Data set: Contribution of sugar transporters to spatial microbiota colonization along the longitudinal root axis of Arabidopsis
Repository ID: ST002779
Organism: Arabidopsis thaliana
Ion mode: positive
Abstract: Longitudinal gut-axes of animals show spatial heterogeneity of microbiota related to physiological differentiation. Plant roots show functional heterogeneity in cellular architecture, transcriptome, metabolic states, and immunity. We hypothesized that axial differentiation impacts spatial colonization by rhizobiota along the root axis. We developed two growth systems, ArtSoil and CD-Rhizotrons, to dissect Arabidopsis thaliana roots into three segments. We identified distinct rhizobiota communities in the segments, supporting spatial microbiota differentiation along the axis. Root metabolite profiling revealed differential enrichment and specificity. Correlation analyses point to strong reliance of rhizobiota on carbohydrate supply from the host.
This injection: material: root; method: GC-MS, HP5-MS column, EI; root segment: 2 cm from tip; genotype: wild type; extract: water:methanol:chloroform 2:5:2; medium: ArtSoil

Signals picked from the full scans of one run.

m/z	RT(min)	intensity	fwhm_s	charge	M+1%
103.042	7.01	1.5e5	1	-	-
135.042	7.01	1.5e5	1	-	-
174.035	7.01	1.3e5	1	-	-
69.973	7.01	1.3e5	1	1	7
150.048	7.01	1.1e5	1	-	-
119.031	7.01	9.8e4	1	1	14
86.003	7.01	8.6e4	1	-	-
163.064	7.01	8.5e4	1	-	-
117.016	7.01	7.9e4	1	-	-
115.000	7.01	6.5e4	1	-	-
148.169	7.01	6.4e4	1	-	-
151.040	7.01	5.6e4	1	1	10
61.014	7.01	5.4e4	1	-	-
60.030	7.01	4.5e4	1	-	-
66.019	7.01	4.5e4	2	-	-
117.048	7.01	4.3e4	1	-	-
76.026	7.01	3.7e4	2	-	-
103.000	7.01	3.6e4	1	-	-
88.026	7.01	3.3e4	1	-	-
70.019	7.01	2.9e4	1	-	-
118.024	7.01	2.9e4	1	-	-
104.047	7.01	2.7e4	1	-	-
188.050	7.01	2.6e4	1	-	-
164.073	7.01	2.5e4	1	-	-
105.020	7.01	2.4e4	1	1	15
175.044	7.01	2.4e4	1	-	-
355.059	7.03	2.9e5	1	1	35
266.991	7.03	2.4e5	1	1	24
142.064	7.05	3.5e4	2	1	13
86.094	7.15	2.3e4	1	1	6
147.062	7.31	1.9e5	1	1	16
149.051	7.31	2.5e4	1	-	-
180.079	7.34	4.9e4	1	1	14
147.062	7.40	1.8e5	2	1	16
369.112	7.40	9.1e4	1	1	35
265.012	7.40	3.0e4	1	-	-
281.044	7.40	2.6e5	1	1	26
73.045	7.40	1.0e5	2	1	9
241.041	7.44	2.7e5	1	1	16
163.056	7.44	4.5e4	1	1	16
73.046	7.55	1.3e6	1	-	-
132.081	7.55	9.8e5	1	1	11
89.039	7.55	1.7e5	1	1	9
74.046	7.55	1.2e5	1	-	-
191.110	7.55	2.7e4	1	1	19
103.055	7.55	3.0e4	1	-	-
210.995	7.57	2.5e4	1	1	14
228.061	7.80	1.2e6	1	1	13
73.046	7.80	1.0e6	1	1	9
110.019	7.80	5.0e5	1	1	3
184.036	7.80	5.0e5	1	1	10
134.040	7.80	4.5e5	1	1	10
77.020	7.80	4.0e5	1	1	10
68.993	7.80	1.7e5	1	-	-
136.020	7.80	9.0e4	1	1	5
285.080	7.80	7.6e4	1	1	15
118.046	7.80	3.5e4	1	-	-
130.065	7.80	2.8e4	2	-	-
63.005	7.80	2.6e4	1	-	-
72.037	7.80	2.6e4	1	-	-
60.023	7.80	2.4e4	1	-	-
281.044	7.84	4.4e4	1	1	29
144.116	7.87	2.5e4	1	1	13
281.043	8.04	2.7e5	1	1	26
73.045	8.04	1.2e5	2	-	-
369.112	8.04	8.1e4	1	1	34
265.012	8.04	2.7e4	1	1	26
147.062	8.05	3.4e5	2	1	16
149.052	8.05	4.1e4	2	-	-
189.082	8.05	9.5e4	1	1	16
171.072	8.05	2.7e4	1	1	16
174.108	8.07	3.0e4	1	1	19
73.045	8.16	7.9e4	2	1	8
179.047	8.19	6.7e4	1	1	16
135.058	8.19	4.7e4	1	1	14
105.031	8.19	3.7e4	1	1	9
77.031	8.19	3.5e4	1	-	-
110.018	8.21	3.4e4	1	1	4
175.143	8.29	3.5e4	2	1	15
116.049	8.32	2.7e4	1	-	-
84.078	8.39	6.1e4	1	1	6
174.108	8.44	1.4e5	1	1	17
73.045	8.44	7.3e4	2	1	10
147.063	8.53	1.8e6	1	1	16
205.101	8.53	6.1e5	1	-	-
117.033	8.53	4.2e5	1	1	10
75.034	8.53	3.7e5	1	-	-
149.049	8.53	3.1e5	1	-	-
218.110	8.53	2.4e5	1	1	20
191.083	8.53	1.8e5	1	-	-
103.054	8.53	1.5e5	1	1	9
206.100	8.53	1.2e5	1	-	-
204.094	8.53	1.2e5	1	-	-
134.011	8.53	1.1e5	1	-	-
203.086	8.53	1.1e5	1	-	-
89.039	8.53	9.2e4	1	1	8
129.069	8.53	7.5e4	1	-	-
217.102	8.53	5.5e4	1	-	-
101.039	8.53	4.1e4	1	-	-
150.047	8.53	4.0e4	1	-	-
